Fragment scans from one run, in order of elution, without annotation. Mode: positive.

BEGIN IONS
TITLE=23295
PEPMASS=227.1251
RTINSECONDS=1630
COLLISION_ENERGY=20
57.0677 999
138.0077 155
157.8251 155
207.9566 155
END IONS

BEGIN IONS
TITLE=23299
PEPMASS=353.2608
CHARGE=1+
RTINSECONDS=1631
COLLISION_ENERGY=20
40.9873 979
45.0342 999
58.0719 599
102.9380 180
117.0119 180
122.9799 240
210.8725 180
240.1697 180
293.9791 979
END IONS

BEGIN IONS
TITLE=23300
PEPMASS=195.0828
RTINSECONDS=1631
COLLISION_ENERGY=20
40.8860 90
45.0329 999
55.8594 100
65.4854 90
77.8648 90
98.2751 90
100.3379 90
124.7439 90
131.3218 90
138.0618 350
146.7804 90
176.0523 90
END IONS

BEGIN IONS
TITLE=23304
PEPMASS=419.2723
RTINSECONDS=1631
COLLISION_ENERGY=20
45.0330 507
80.9462 446
113.9179 138
114.8694 138
186.1361 138
215.1298 138
312.2958 599
315.9085 676
323.2384 538
343.8784 138
369.0564 138
371.4032 138
392.7094 138
419.2698 999
END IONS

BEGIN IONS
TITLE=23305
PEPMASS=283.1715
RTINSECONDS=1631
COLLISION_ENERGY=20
41.0376 597
45.0331 999
53.0368 632
54.9317 103
55.0553 746
67.2292 103
69.0692 666
83.9513 103
88.2799 103
94.4719 103
105.4908 103
111.0804 505
122.5018 103
133.0822 494
134.1593 253
148.5528 103
177.8273 103
224.9587 103
269.5135 103
END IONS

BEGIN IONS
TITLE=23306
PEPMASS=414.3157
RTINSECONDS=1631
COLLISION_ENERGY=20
57.0688 938
62.0620 999
95.8548 184
104.9410 184
188.0624 184
202.8617 816
209.1119 999
211.8939 184
211.9211 428
281.9594 184
283.9846 184
316.3053 184
END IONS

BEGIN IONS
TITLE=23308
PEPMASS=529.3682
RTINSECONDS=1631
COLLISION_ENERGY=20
173.0956 999
190.0982 219
194.9000 219
294.1386 219
360.3908 219
402.4053 219
403.2249 999
412.1939 219
478.1405 219
END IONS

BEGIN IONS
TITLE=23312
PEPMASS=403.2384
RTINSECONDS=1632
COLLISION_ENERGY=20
84.8639 170
128.1460 170
134.1029 170
143.9476 735
173.0745 170
244.9379 245
260.8552 170
277.0352 170
308.8582 170
348.3111 170
385.4148 170
403.2383 999
END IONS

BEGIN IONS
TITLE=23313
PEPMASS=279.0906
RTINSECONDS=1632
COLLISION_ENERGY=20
55.9334 478
56.9423 999
71.0277 261
72.9350 927
100.9683 391
114.9819 912
117.0642 666
158.9702 391
173.9813 652
177.9934 536
178.9715 652
202.9961 362
205.0134 521
214.9270 130
220.0349 463
264.9991 130
279.0873 290
END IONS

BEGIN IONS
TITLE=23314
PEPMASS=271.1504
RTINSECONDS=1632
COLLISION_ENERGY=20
43.0174 843
55.9332 562
88.0556 140
96.1135 140
140.0351 140
150.9111 312
150.9305 640
176.0043 140
194.9305 999
194.9880 390
209.9534 546
257.1596 140
264.8507 140
END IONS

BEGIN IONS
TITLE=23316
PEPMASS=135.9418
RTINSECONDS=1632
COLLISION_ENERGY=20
46.3838 999
75.9818 999
94.8848 999
129.7469 999
131.8735 999
END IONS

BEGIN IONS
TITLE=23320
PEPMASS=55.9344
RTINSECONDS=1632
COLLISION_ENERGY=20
45.6673 115
48.8917 115
55.9343 999
END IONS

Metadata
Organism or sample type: Homo sapiens
Instrument: Bruker TIMS tof MS
Preparation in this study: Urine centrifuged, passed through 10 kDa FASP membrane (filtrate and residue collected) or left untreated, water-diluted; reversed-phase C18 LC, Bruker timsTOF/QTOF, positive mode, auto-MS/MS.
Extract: FASP filtrate
Material: urine
Sample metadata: sample source: Urine; chromatography: Reversed phase; Bruker Intensity Solo 1.8 C18-2 (2.1 × 100 mm 1.8 μm 90 Å)
Study: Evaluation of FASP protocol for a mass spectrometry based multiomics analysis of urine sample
